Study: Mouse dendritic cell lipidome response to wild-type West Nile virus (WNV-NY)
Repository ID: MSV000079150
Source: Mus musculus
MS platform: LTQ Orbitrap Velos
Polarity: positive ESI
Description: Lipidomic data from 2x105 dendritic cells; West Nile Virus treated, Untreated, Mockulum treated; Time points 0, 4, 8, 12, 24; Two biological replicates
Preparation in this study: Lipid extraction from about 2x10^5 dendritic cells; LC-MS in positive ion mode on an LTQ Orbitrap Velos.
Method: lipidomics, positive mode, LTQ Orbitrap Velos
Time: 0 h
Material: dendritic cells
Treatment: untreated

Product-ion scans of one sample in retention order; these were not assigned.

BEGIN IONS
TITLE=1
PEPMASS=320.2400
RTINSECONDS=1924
93.0364 34
127.0249 46
153.0341 41
179.0737 41
249.9256 44
263.0493 47
264.0517 100
315.9365 41
END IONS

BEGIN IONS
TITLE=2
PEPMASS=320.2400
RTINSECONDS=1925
135.1119 7
147.0778 8
150.1955 9
175.0414 21
181.1818 7
193.2352 18
206.1922 6
207.1280 7
223.0482 10
227.1366 14
235.9501 17
239.2099 10
263.1990 20
264.1585 100
282.3460 8
302.2897 59
303.2245 34
304.2559 8
END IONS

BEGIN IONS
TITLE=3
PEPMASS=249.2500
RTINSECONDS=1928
82.1021 5
95.0427 15
108.1418 13
121.1194 30
122.1320 74
136.1600 100
137.1460 39
138.1107 4
149.1617 30
150.1372 28
152.1798 11
163.1145 7
165.1725 42
178.2016 32
179.2015 47
192.1924 46
193.1479 30
206.2536 10
207.1156 19
220.1238 13
231.1736 4
END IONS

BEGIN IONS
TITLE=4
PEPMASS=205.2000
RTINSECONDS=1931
81.1140 12
107.0997 33
109.1450 36
121.0942 80
135.1086 98
137.1814 4
149.1026 100
163.1256 37
177.1819 9
END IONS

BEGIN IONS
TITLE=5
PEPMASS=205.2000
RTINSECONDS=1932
107.0889 23
109.1199 29
121.0499 71
123.0601 31
135.0664 100
149.0564 87
163.0878 32
177.1648 11
END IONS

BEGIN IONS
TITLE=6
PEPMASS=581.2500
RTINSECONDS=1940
147.1184 2
239.0493 2
301.2557 28
337.0270 10
393.0907 21
469.1229 8
525.1854 57
526.1890 8
581.2489 100
END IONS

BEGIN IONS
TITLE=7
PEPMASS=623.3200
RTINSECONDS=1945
242.2900 5
243.1595 6
271.1894 4
272.1943 8
273.2219 4
335.1749 8
336.2185 5
337.1946 8
342.1052 6
377.1346 4
417.0876 6
433.1866 21
434.1279 29
435.1264 24
454.1766 4
455.2349 4
502.7930 4
509.2025 5
510.2862 17
511.1906 38
566.2972 25
567.2448 100
605.5356 6
615.0364 32
END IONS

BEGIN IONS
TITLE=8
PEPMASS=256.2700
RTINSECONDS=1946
108.0592 21
109.0056 21
116.1531 55
130.0690 100
135.0851 44
137.1712 18
139.0793 23
147.0313 30
174.9440 11
181.1702 32
200.2550 96
210.1263 28
226.0320 18
228.2010 19
238.0592 99
239.1227 93
END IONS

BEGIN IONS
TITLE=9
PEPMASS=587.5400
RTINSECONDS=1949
278.1949 7
303.3237 10
306.1580 10
341.3847 9
353.1394 20
370.3547 29
398.3677 10
415.2589 8
416.3636 14
433.1234 9
442.2552 14
444.1604 8
445.3144 9
447.4450 61
469.5441 7
473.4556 9
489.4788 12
499.0867 8
522.4736 9
525.3802 7
531.4273 43
532.4579 8
546.6434 7
550.7693 12
551.9727 27
552.7394 16
554.7443 15
559.6296 15
569.4744 100
570.4350 62
571.4974 14
572.2020 12
577.3820 19
578.1033 12
578.7820 13
579.8293 9
END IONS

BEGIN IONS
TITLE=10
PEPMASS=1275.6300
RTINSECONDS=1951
525.2905 9
527.2919 6
580.3916 3
581.2175 26
582.3156 36
583.3602 13
637.4744 59
638.3632 100
639.4221 47
957.6863 14
1132.4608 4
END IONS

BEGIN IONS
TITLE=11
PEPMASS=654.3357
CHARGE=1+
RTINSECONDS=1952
114.9698 6
189.1094 6
253.0329 6
264.0775 6
282.2805 16
367.8200 5
372.1833 8
373.1780 100
513.3996 6
525.1851 14
581.2487 85
631.8116 6
637.3110 37
END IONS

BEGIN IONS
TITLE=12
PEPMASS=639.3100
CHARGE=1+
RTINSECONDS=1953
393.0895 5
394.0922 9
395.0949 6
526.1869 12
527.1901 27
582.2502 24
583.2532 100
639.3162 22
END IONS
